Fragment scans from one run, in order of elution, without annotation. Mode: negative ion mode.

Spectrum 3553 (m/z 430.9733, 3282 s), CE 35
393.8277 100
385.7044 93
412.2829 75
387.0091 74
359.1969 51
301.1538 50
286.9169 48
413.8722 46
397.2339 40
413.1595 38
260.9467 36
247.0217 29
373.3253 26
390.8714 25
372.0537 24
281.0999 24
169.1306 24
357.0128 23

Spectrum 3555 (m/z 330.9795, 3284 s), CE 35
313.2746 100
286.8514 26
312.2020 18
284.9443 12
269.2858 11
234.9467 10
261.0405 6
198.8217 5
161.0005 5
137.0633 5
288.1580 4

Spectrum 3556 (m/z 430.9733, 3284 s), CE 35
386.8902 100
168.9414 47
371.3595 45
343.2890 36
281.2212 35
356.6914 33
346.9874 32
417.0244 29
385.1196 28
412.9402 26
401.7744 22
421.2840 21
406.7837 19
402.8837 18
282.2567 18
404.1454 17
413.8128 17
313.3032 16

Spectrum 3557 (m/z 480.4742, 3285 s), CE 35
460.9751 100
441.2284 64
405.8915 54
165.0785 44
169.0237 43
460.2880 42
461.8524 41
395.0395 39
281.0800 32
413.1137 30
463.1882 25
382.2740 20
422.1105 20
444.9927 20
282.0298 17
232.1244 17
364.8755 17
219.2390 16

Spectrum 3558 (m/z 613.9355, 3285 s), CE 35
567.4619 100
595.7067 41
579.1884 40
481.2446 21
522.0884 18
487.4658 16
538.7495 15
516.1990 14
507.0034 10
524.5841 10
380.4481 10
597.3707 9
542.0725 8
555.4681 8
568.1019 7
411.4805 7
569.6577 7
594.9639 6

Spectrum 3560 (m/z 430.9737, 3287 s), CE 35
385.1462 100
413.4870 53
387.1395 44
169.0493 32
412.7945 29
384.0890 18
411.1131 17
370.9832 17
351.3667 16
365.0045 16
335.3683 16
399.0490 13
395.3081 11
367.4007 10
230.9271 9
411.9607 9
270.7030 6
197.2388 6

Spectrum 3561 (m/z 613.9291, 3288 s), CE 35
596.3762 100
554.9992 73
595.6267 73
567.9438 49
481.4240 42
570.2399 40
428.2141 35
325.1887 29
461.1776 29
546.1836 28
604.5047 26
503.7597 22
556.3093 21
590.9797 21
383.3614 19
175.0665 17
569.2238 15
571.5289 15

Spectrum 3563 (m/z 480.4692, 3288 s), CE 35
281.2535 100
449.9535 65
444.0839 54
407.8596 46
456.9331 46
356.0276 36
403.1331 30
412.8938 30
462.1008 30
436.9850 29
412.1939 29
392.8051 27
436.2473 25
394.1612 24
382.1781 22
357.6913 22
417.1092 19
445.1974 19

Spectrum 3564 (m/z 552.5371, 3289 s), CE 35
535.3835 100
507.0542 66
491.8122 57
506.0138 51
494.1938 39
221.9464 36
534.0719 36
456.2783 35
508.4906 29
471.8430 23
509.4882 23
465.1774 23
416.2751 20
234.1173 19
183.0863 18
425.2288 18
436.0794 14
444.0315 12

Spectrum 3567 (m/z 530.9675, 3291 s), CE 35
487.1961 100
281.1250 79
513.3914 77
471.4634 63
330.9091 60
230.9222 46
486.4789 43
485.0594 43
446.9279 34
381.3080 33
469.4680 33
281.9081 31
511.0469 28
416.2856 27
332.1234 26
201.1220 24
463.0804 18
384.2156 18

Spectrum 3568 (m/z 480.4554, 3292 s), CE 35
444.1150 100
462.0396 60
436.1241 56
230.0177 25
219.8246 22
169.0210 21
437.2029 19
434.0475 18
322.0816 18
232.0271 18
435.2592 17
449.9918 16
462.8092 16
281.0569 15
420.4597 15
426.4254 14
330.9421 14
413.0208 14

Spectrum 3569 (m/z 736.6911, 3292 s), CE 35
601.2436 100
652.5418 95
714.5044 90
718.3444 63
683.7813 41
638.2780 37
690.2538 27
593.3147 26
672.8911 21
613.0966 17

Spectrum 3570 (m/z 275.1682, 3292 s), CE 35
257.2230 100
230.9201 6

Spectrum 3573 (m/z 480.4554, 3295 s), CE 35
460.2752 100
444.1833 90
463.2105 57
451.3051 55
436.2190 49
456.0411 35
287.1446 34
325.1118 31
363.3298 31
331.2284 31
442.0554 30
448.8011 30
466.0273 30
435.0000 26
412.2909 25
452.0112 24
418.1384 23
391.4214 23

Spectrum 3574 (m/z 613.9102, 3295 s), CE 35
590.4631 100
525.2199 54
579.1960 47
441.4849 45
595.2161 43
515.4471 41
556.0795 29
570.3651 24
547.0256 14
470.1274 13
481.3925 11
491.0231 10

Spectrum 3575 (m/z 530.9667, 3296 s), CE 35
330.9456 100
486.9260 63
484.0630 62
485.1536 61
442.0889 59
513.3466 40
440.5300 37
417.3716 29
283.1475 25
282.0900 20
196.9330 18
281.2014 18
395.2525 16
379.0353 14
380.9917 13
473.4277 13
463.3683 12
372.2902 10

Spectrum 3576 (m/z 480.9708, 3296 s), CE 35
435.2179 100
281.0656 81
461.3626 69
437.0956 59
413.0043 52
381.3926 44
471.5777 43
349.3276 33
395.2188 29
251.2283 27
463.1622 26
391.1504 26
423.5203 23
419.2276 23
331.0948 23
327.2430 21
315.0228 20
237.0903 19

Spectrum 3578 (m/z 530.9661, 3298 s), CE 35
484.9891 100
513.4819 96
381.0338 64
522.1622 57
507.4178 34
327.0359 33
510.9628 31
492.8226 29
330.9965 25
281.1262 24
444.7470 24
503.4962 24
487.2836 21
505.0555 21
475.1721 19
476.2528 19
433.4636 19
258.8898 18

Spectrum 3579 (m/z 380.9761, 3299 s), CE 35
363.1443 100
362.2928 44
337.2679 40
320.1416 37
335.1468 35
313.2412 33
231.0345 29
166.9684 28
353.9165 21
323.2895 18
119.1257 17
334.2393 17
221.0685 16
307.0394 16
251.2787 13
364.0197 13
318.9239 12
345.1299 10

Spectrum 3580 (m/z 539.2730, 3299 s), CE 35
492.8937 100
430.9862 96
519.0540 50
479.2059 49
494.8659 41
521.2462 40
482.4865 40
317.2732 37
493.7327 33
369.2292 29
214.1753 26
257.2713 24
475.5658 24
476.7011 23
424.2133 23
157.1952 22
484.1074 22
524.1422 21

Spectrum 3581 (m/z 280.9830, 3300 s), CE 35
265.0989 100
263.0992 100
237.0563 72
234.8648 17
219.1295 7
248.9484 5
266.2124 4

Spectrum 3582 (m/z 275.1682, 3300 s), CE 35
257.2693 100
231.0172 5

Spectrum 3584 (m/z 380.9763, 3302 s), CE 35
363.2442 100
362.3962 79
337.1705 44
361.0640 41
345.3984 40
334.9621 40
334.3346 31
321.2853 24
341.2067 22
119.0435 13
279.1368 12
281.0031 11
234.0268 10
300.0391 10
169.1277 9
196.8196 8
295.0052 8
167.1543 7

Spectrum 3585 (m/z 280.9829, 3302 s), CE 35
265.1284 100
263.0845 73
236.9739 48
262.1936 9
253.1089 5
222.8922 5

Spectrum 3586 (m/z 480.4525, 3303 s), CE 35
434.2874 100
436.5234 71
434.9980 55
462.1961 37
385.1512 34
340.9055 32
424.7270 29
444.0211 27
330.9163 24
169.1776 21
438.7789 20
218.8256 19
463.4834 17
281.2852 15
325.3699 15
207.1231 15
398.0438 14
437.1930 14

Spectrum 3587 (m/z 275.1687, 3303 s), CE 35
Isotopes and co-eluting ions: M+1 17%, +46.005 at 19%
257.1863 100
230.8788 6

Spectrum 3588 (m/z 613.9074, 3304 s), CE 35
596.0558 100
569.5554 83
555.4703 51
245.2668 49
553.6613 47
481.0973 46
567.6245 45
590.5523 39
582.3848 37
534.3695 35
502.3004 33
540.8958 28
605.8879 23
577.4420 20
518.6119 20
264.9630 20
405.3395 20
594.2518 19

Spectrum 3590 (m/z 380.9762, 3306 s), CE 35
362.2588 100
363.0894 66
279.1111 15
301.0706 15
293.0018 13
336.2290 11
284.8047 9
313.2339 9
314.8356 8
360.9104 8
302.0237 8
352.1666 6
343.1936 6
145.1897 5
335.1638 5
187.0187 5
347.2053 5
225.2021 5

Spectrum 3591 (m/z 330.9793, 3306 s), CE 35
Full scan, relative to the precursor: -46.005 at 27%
313.1292 100
285.1768 28
269.2867 19
287.1430 18
295.1967 18
234.9024 13
312.1012 9
271.0983 7
273.0788 6
257.1637 4
220.9065 4

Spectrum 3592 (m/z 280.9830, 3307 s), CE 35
263.0911 100
265.0519 69
236.9748 48
241.1507 6
235.0821 5

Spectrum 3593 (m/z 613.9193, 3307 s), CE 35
570.1050 100
542.2797 92
578.8699 81
597.0219 60
283.1683 52
545.7667 48
293.1973 45
595.9489 40
567.6015 37
555.1793 34
556.4217 32
584.6329 31
271.0761 30
590.5995 29
569.3405 25
199.1492 25
277.2415 25
394.3681 25

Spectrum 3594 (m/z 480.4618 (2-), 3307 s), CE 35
434.6379 100
435.5966 49
326.0294 31
444.1471 23
463.3057 17
443.1992 16
462.2863 15
461.1274 14
330.9943 14
188.9232 11
422.2599 10
280.9864 10
416.3801 10
396.0668 10
394.8927 9
419.8521 7
432.8463 7
231.0413 6

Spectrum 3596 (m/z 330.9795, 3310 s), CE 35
313.1799 100
285.0660 32
235.0695 16
316.8590 15
312.2022 14
269.1774 13
286.1276 10
297.3412 9
287.2560 7
303.2444 6
271.1380 5

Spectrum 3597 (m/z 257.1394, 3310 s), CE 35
239.2223 100
213.1530 77
195.2437 31
177.0463 26
211.0513 26
241.0536 6
169.1361 6
126.9013 5
86.8860 4

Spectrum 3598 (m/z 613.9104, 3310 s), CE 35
595.6083 100
569.7155 90
568.0816 49
584.3884 43
429.0026 39
580.4338 32
385.1155 30
498.2664 29
593.9846 25
607.3559 25
596.5803 25
565.5087 19
309.1890 17
538.9980 17
245.1105 16
570.3784 15
577.1291 14
555.5853 14

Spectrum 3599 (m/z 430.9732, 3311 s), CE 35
413.3469 100
384.9593 98
385.8021 90
341.3203 71
353.1572 66
335.3326 62
168.9575 60
281.1113 59
289.0563 58
363.0782 44
373.1237 44
301.2334 41
410.9227 33
387.1479 32
299.3688 32
243.1902 31
357.2609 29
372.2384 27

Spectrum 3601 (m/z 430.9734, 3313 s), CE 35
413.0259 100
281.1630 42
385.1523 36
391.1739 25
384.1677 22
323.2483 18
351.1252 16
356.2994 16
397.3024 15
343.9540 15
415.0220 15
169.0975 11
232.2328 10
371.2366 10
395.1028 10
403.2837 10
299.2130 9
387.3305 9

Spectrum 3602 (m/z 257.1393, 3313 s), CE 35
239.1503 100
213.1648 77
195.1205 68
177.0829 32
211.0159 31
240.9773 11
197.1900 7
153.0192 7
221.2766 5
86.9184 5
127.0502 4
221.9980 4
98.9259 4

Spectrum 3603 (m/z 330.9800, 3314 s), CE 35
313.2646 100
285.1235 27
287.2728 26
312.2619 14
234.9984 12
295.1940 10
315.1286 9
217.0306 7
231.0260 7
243.3063 6
189.1844 6
269.1848 5
265.2581 5
237.1067 5
173.0751 5
273.2391 5
180.8384 4
205.0894 4

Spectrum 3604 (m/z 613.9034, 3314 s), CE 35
577.7606 100
570.3261 94
551.7464 91
391.2172 56
572.8472 48
567.6331 42
596.4109 40
554.1730 38
420.3002 28
407.2470 19
548.4486 18
477.1225 18
546.1025 18
604.2901 18
367.4417 17
539.1672 16
568.5162 15
593.8148 15

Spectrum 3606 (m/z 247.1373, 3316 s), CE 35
229.1336 100

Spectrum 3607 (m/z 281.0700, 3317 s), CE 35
265.0803 100
263.0195 86
237.1151 58
168.8094 7
234.8834 5
127.0861 4
175.0896 4
239.0414 4

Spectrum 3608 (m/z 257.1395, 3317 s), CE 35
239.1802 100
213.1581 70
211.0662 29
195.1202 21
177.1986 18
169.1674 11
197.1225 11
221.1889 8
241.0453 7
237.0731 7
199.2492 4

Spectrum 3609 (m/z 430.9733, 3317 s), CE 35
413.3583 100
412.6674 26
206.0030 25
386.8746 24
280.9943 22
393.1336 19
407.7151 18
215.1974 17
363.3062 17
414.9966 16
394.1973 14
294.1212 13
384.9289 12
371.2013 12
374.0925 12
243.0141 12
411.2202 10
416.8804 10

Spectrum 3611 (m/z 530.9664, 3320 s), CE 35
513.2886 100
330.8784 88
281.0025 86
484.5536 49
486.2961 34
485.1620 34
486.9069 29
223.1351 28
370.3391 28
358.6642 27
151.0125 27
300.9344 25
522.2369 25
463.0522 22
380.8747 21
495.3316 20
441.0353 20
491.0661 19

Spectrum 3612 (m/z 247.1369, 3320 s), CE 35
229.1482 100

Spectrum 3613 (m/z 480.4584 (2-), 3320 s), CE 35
434.2739 100
437.3450 93
436.6255 87
391.1461 72
462.2636 70
460.9551 56
331.4541 54
281.0539 47
219.1702 40
441.9814 36
168.8933 33
408.3104 28
183.0535 22
446.0713 19
395.1612 18
470.6590 18
458.2060 18
435.1962 16

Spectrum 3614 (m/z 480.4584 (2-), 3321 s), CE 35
331.1636 100
447.3919 75
434.9868 66
437.2992 64
392.3856 63
462.8278 56
463.5820 54
471.4427 49
427.2037 42
444.3776 38
423.1086 30
435.9946 21
333.0807 18
416.9485 17
421.2725 16
445.1559 15
449.1162 14
252.2636 13

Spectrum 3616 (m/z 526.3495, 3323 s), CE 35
339.2562 100

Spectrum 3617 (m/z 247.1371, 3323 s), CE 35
229.1216 100

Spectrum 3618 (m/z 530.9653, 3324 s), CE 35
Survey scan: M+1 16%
513.1340 100
330.9841 69
434.5099 64
380.9872 61
394.7115 45
456.0948 37
488.3564 34
453.2009 29
269.1328 26
484.7527 26
427.3403 23
370.7630 23
285.0151 22
168.9521 21
512.0471 21
435.9920 20
333.1353 17
468.8536 16

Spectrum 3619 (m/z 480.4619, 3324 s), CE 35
433.8485 100
408.4143 84
419.1090 62
331.1263 60
384.0713 59
443.4688 50
418.1178 50
462.8376 47
436.2881 45
435.0941 39
393.2019 35
169.0192 34
416.0350 32
461.8400 30
461.0801 29
444.9777 28
333.3129 25
281.1359 23

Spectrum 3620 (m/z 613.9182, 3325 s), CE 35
567.9388 100
451.9632 21
333.2787 18
595.8924 16
576.4900 14
593.3029 13
573.9119 13
518.4734 9
395.0220 9
557.7091 8
438.2723 7
599.9675 5
561.0015 5
569.7137 4

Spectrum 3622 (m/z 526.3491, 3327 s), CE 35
339.2836 100

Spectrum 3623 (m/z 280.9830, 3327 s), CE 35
265.0476 100
263.0511 76
236.9235 50
235.0637 28
238.1279 6
178.9382 6
223.1466 4

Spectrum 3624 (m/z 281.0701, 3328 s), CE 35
265.0776 100
263.1397 58
237.0331 47
235.1541 9
265.9652 5

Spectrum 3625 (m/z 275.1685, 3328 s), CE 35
257.2133 100
254.9960 4

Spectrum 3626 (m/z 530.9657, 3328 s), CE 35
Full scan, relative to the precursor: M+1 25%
487.3456 100
462.9720 96
484.8442 67
508.3542 55
254.9727 52
490.4915 50
513.4278 50
421.1772 48
281.0121 47
447.3470 46
469.7995 43
401.2485 43
381.0301 43
371.9772 38
433.4617 37
348.1108 37
311.1915 36
296.3159 34

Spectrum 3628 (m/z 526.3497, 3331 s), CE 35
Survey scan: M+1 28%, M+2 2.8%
339.2588 100

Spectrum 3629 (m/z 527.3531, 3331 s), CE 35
340.3792 100
339.3157 52
507.0552 4

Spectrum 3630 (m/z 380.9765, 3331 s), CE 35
362.2111 100
337.1628 65
363.2772 54
357.8153 47
295.0399 33
335.2425 33
254.2648 24
361.0315 23
320.2836 21
313.1036 20
275.0796 19
322.9781 17
347.3073 16
352.1069 15
344.7246 14
235.1130 14
293.8995 13
119.0295 13

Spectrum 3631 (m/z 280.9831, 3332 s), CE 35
265.1271 100
263.1375 87
237.0699 58
262.2642 9
221.2281 9
235.0646 6
238.9707 5
238.2426 4

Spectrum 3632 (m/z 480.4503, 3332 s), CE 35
331.3199 100
445.3763 93
470.6620 89
461.8792 81
435.6521 64
219.1922 56
460.0853 48
351.0698 45
463.0497 45
434.3033 44
281.1472 44
230.9550 44
461.0331 35
444.2649 35
385.3962 30
384.2044 29
417.2907 28
346.3579 27

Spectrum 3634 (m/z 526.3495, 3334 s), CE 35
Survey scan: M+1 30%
340.2243 100
339.2983 63
481.3417 7
482.9422 6

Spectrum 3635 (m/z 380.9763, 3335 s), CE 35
362.0763 100
363.1126 51
335.1714 41
231.9398 40
344.1672 39
337.2388 32
348.8634 27
276.2328 26
318.3932 25
345.4085 25
336.3136 24
319.2999 22
249.1413 22
273.0152 21
361.3069 21
366.2623 19
146.9900 18
320.0944 14

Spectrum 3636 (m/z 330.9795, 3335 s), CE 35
313.2094 100
285.1536 17
235.0674 15
295.0683 14
287.0667 11
215.2307 9
311.0439 5
168.9053 5
270.1158 4
286.1678 4

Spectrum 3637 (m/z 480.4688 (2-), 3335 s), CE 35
437.3205 100
280.9783 74
462.1402 46
331.3367 42
463.2694 39
434.8717 36
169.2400 34
421.2784 33
413.3518 31
393.5306 22
396.8337 22
435.5681 22
444.3982 20
460.8572 19
441.2455 18
395.2528 17
919.9681 16
251.1023 13

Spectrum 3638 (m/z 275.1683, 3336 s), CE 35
257.2034 100
259.2963 6
231.0268 5

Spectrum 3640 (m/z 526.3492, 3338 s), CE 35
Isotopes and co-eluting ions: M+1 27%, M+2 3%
339.2828 100
509.2270 6

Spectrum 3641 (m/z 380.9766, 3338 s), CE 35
363.2414 100
313.0728 36
307.0014 34
337.1786 25
119.0333 23
362.2169 23
294.9720 18
345.2531 18
284.9918 17
308.0724 17
336.1186 16
335.3539 16
275.1888 15
339.0858 15
358.1683 14
361.2974 13
309.1449 11
195.0604 11

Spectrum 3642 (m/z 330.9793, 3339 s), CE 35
313.3173 100
287.0969 47
234.9409 16
285.2288 15
295.1965 12
303.1447 12
269.3123 11
271.2039 9
297.2322 9
213.1844 9
310.9968 8
295.9175 5
127.1221 5
228.9947 5
259.2042 5
300.0418 4

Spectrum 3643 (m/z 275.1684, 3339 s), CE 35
257.2969 100
230.9488 7
254.9673 4

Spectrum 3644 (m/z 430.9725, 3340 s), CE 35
386.8876 100
385.0661 96
412.4071 86
370.9843 63
387.7289 63
413.0523 62
168.9361 60
411.2141 50
281.0716 50
288.1803 30
361.3099 30
386.1308 30
305.1837 29
394.1102 29
342.8705 29
355.4278 26
245.0777 25
395.2558 23

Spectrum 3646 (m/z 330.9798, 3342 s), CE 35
313.1670 100
269.2603 18
310.9628 15
235.0341 14
270.2071 11
285.0970 10
295.1981 7
315.3105 6
252.7826 5
243.2391 5
208.8198 4

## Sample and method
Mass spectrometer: LTQ-FT (Thermo Fisher Scientific)
This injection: blank injection
Project: LC-MS analysis of parsley
